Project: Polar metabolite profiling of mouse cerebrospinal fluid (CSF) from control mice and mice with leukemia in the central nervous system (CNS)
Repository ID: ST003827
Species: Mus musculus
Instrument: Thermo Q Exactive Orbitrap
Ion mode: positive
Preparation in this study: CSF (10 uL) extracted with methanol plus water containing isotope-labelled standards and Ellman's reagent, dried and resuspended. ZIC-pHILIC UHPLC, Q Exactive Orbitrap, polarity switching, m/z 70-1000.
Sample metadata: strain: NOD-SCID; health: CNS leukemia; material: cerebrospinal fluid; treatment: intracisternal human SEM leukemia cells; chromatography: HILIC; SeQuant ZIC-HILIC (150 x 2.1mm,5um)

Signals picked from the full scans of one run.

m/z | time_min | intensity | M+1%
172.024 | 11.84 | 1.9e5 | -
243.060 | 11.84 | 1.7e5 | -
388.047 | 11.84 | 1.7e5 | -
443.051 | 11.86 | 1.2e6 | 22
274.040 | 11.86 | 4.7e5 | -
365.117 | 11.86 | 3.8e5 | -
321.034 | 11.86 | 2.4e5 | -
460.077 | 11.86 | 2.1e5 | -
194.029 | 11.86 | 2.1e5 | -
450.086 | 11.86 | 1.7e5 | -
394.133 | 11.86 | 1.5e5 | -
253.102 | 11.89 | 2.1e6 | 8
236.051 | 11.89 | 1.5e6 | 12
124.041 | 11.89 | 8.1e5 | -
315.066 | 11.89 | 5.7e5 | -
165.067 | 11.89 | 5.5e5 | -
225.071 | 11.89 | 5.0e5 | -
211.002 | 11.89 | 4.9e5 | -
82.014 | 11.89 | 4.7e5 | -
141.051 | 11.89 | 4.2e5 | -
252.028 | 11.89 | 3.3e5 | -
252.107 | 11.89 | 3.0e5 | -
238.038 | 11.89 | 2.2e5 | -
463.170 | 11.89 | 2.0e5 | -
405.065 | 11.89 | 1.9e5 | -
150.076 | 11.89 | 1.9e5 | -
364.122 | 11.89 | 1.8e5 | -
75.093 | 11.89 | 1.7e5 | -
240.142 | 11.89 | 1.6e5 | -
224.055 | 11.89 | 1.6e5 | -
182.044 | 11.89 | 1.5e5 | -
74.079 | 11.89 | 1.3e5 | -
347.032 | 11.89 | 1.2e5 | -
307.076 | 11.92 | 1.8e6 | 13
322.076 | 11.92 | 1.3e6 | -
160.180 | 11.92 | 8.1e5 | -
89.071 | 11.92 | 7.4e5 | -
393.113 | 11.92 | 5.6e5 | -
259.128 | 11.92 | 4.1e5 | -
355.097 | 11.92 | 2.3e5 | -
207.076 | 11.92 | 2.1e5 | -
212.084 | 11.92 | 1.8e5 | -
366.065 | 11.94 | 2.1e6 | 13
619.164 | 11.94 | 8.9e5 | 25
334.087 | 11.94 | 2.8e5 | -
375.054 | 11.94 | 2.5e5 | -
375.102 | 11.94 | 2.4e5 | -
126.127 | 11.94 | 2.0e5 | -
136.062 | 11.94 | 2.0e5 | -
152.070 | 11.94 | 1.8e5 | -
128.143 | 11.94 | 1.7e5 | -
613.157 | 11.94 | 1.6e5 | -
456.134 | 11.94 | 1.4e5 | -
424.144 | 11.94 | 1.4e5 | -
244.044 | 11.97 | 8.5e5 | -
289.102 | 11.97 | 5.7e5 | -
382.133 | 11.97 | 5.1e5 | -
383.128 | 12.00 | 4.5e5 | -
255.097 | 12.00 | 3.8e5 | -
387.054 | 12.00 | 2.4e5 | -
504.097 | 12.00 | 1.8e5 | -
169.060 | 12.00 | 1.5e5 | -
252.118 | 12.00 | 1.4e5 | -
188.115 | 12.02 | 1.0e6 | 21
261.071 | 12.02 | 2.4e5 | -
264.053 | 12.02 | 1.6e5 | -
97.076 | 12.02 | 1.4e5 | -
198.039 | 12.02 | 1.3e5 | -
375.222 | 12.08 | 1.2e6 | 22
185.128 | 12.08 | 2.1e5 | -
391.086 | 12.08 | 2.0e5 | -
249.071 | 12.08 | 1.5e5 | -
305.049 | 12.08 | 1.4e5 | -
395.081 | 12.08 | 1.4e5 | -
340.122 | 12.10 | 9.4e5 | -
342.102 | 12.10 | 2.4e5 | -
409.096 | 12.10 | 2.1e5 | -
374.070 | 12.10 | 2.1e5 | -
263.087 | 12.10 | 2.1e5 | -
343.065 | 12.10 | 1.8e5 | -
202.997 | 12.10 | 1.8e5 | -
464.102 | 12.10 | 1.7e5 | -
163.050 | 12.10 | 1.6e5 | -
142.142 | 12.10 | 1.5e5 | -
208.060 | 12.10 | 1.5e5 | -
524.123 | 12.10 | 1.4e5 | -
161.071 | 12.10 | 1.3e5 | -
379.086 | 12.10 | 1.3e5 | -
369.248 | 12.13 | 9.4e5 | 22
369.080 | 12.13 | 2.1e5 | -
333.055 | 12.13 | 1.9e5 | -
260.000 | 12.13 | 1.7e5 | -
212.105 | 12.13 | 1.5e5 | -
277.054 | 12.13 | 1.4e5 | -
357.081 | 12.13 | 1.3e5 | -
201.039 | 12.16 | 6.8e5 | -
280.065 | 12.16 | 4.0e5 | -
244.023 | 12.16 | 3.0e5 | -
319.065 | 12.16 | 2.4e5 | -
261.060 | 12.16 | 2.2e5 | -
